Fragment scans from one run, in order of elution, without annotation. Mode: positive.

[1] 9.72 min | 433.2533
165.155   3,
166.204   2,
305.263   3,
317.341   3,
319.170   3,
321.072   6,
322.901   3,
333.330   4,
345.266   4,
373.268   5,
375.260   5,
387.304   5,
389.290   6,
397.364   8,
398.305   3,
405.423   4,
415.399   100,
416.265   30

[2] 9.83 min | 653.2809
99.026   3,
147.117   3,
181.026   12,
329.097   15,
353.000   3,
353.187   2,
369.182   54,
373.188   4,
385.160   3,
409.063   17,
447.169   18,
485.094   5,
541.157   53,
597.218   100,
621.310   3,
653.277   39

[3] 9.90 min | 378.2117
101.107   27,
109.119   10,
111.089   30,
113.149   35,
115.093   53,
123.152   33,
139.096   20,
141.087   25,
142.107   14,
157.043   51,
231.117   15,
248.268   37,
301.234   10,
318.270   26,
342.271   10,
343.279   22,
360.335   100,
361.223   92

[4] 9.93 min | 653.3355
147.117   2,
181.026   22,
267.151   3,
353.188   3,
369.182   100,
373.189   2,
391.108   3,
447.169   31,
541.161   3,
597.275   9,
621.310   5,
653.336   16

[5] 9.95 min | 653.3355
369.161   100,
447.171   29,
597.247   26,
621.338   3

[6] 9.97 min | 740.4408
309.238   4,
369.256   11,
447.170   2,
620.640   3,
642.521   3,
653.298   100,
680.481   2,
722.648   4,
723.543   16

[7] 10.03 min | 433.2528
161.104   4,
226.088   4,
275.190   4,
303.314   6,
319.181   5,
321.046   9,
322.967   5,
345.284   4,
373.156   13,
375.212   9,
376.142   5,
377.263   8,
387.259   8,
397.372   10,
398.333   6,
405.428   9,
415.287   100,
416.232   48

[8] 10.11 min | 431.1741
128.972   3,
161.027   76,
179.053   17,
215.103   3,
224.990   45,
243.103   6,
255.127   5,
271.176   4,
279.144   7,
297.229   3,
311.261   43,
312.305   10,
319.058   38,
335.159   22,
357.196   4,
375.092   100,
413.268   20,
414.199   5

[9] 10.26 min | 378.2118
97.066   33,
99.114   46,
101.129   14,
109.118   14,
113.077   21,
115.111   39,
123.011   21,
125.081   13,
141.136   25,
157.089   43,
179.204   21,
195.127   12,
248.268   38,
318.207   23,
342.191   18,
343.215   22,
360.271   100,
361.192   75

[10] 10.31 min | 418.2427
123.111   7,
275.257   8,
277.270   6,
291.309   6,
293.189   7,
307.319   9,
321.317   6,
331.299   6,
335.283   5,
359.068   20,
361.263   10,
363.204   13,
373.178   10,
375.264   6,
383.294   8,
384.231   8,
401.342   100,
402.260   29

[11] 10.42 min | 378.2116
97.061   41,
99.029   81,
100.981   31,
111.078   41,
113.010   39,
115.056   77,
123.128   33,
138.906   16,
141.115   40,
155.194   24,
157.092   43,
159.190   16,
195.232   13,
248.145   56,
318.250   34,
343.274   26,
359.422   26,
361.307   100

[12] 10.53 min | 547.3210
265.218   7,
266.278   5,
321.209   5,
322.306   5,
403.367   5,
415.137   5,
417.180   14,
427.262   5,
459.315   8,
471.283   5,
487.409   12,
489.214   9,
503.343   6,
511.431   9,
512.325   6,
528.534   44,
529.477   100,
530.448   33

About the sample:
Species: Homo sapiens
Acquired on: LTQ Velos ETD
Study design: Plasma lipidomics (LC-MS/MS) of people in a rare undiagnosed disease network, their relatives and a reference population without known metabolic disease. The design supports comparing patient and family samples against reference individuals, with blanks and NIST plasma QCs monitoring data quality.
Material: blood plasma
Method: LC-MS/MS lipidomics positive mode
Clinical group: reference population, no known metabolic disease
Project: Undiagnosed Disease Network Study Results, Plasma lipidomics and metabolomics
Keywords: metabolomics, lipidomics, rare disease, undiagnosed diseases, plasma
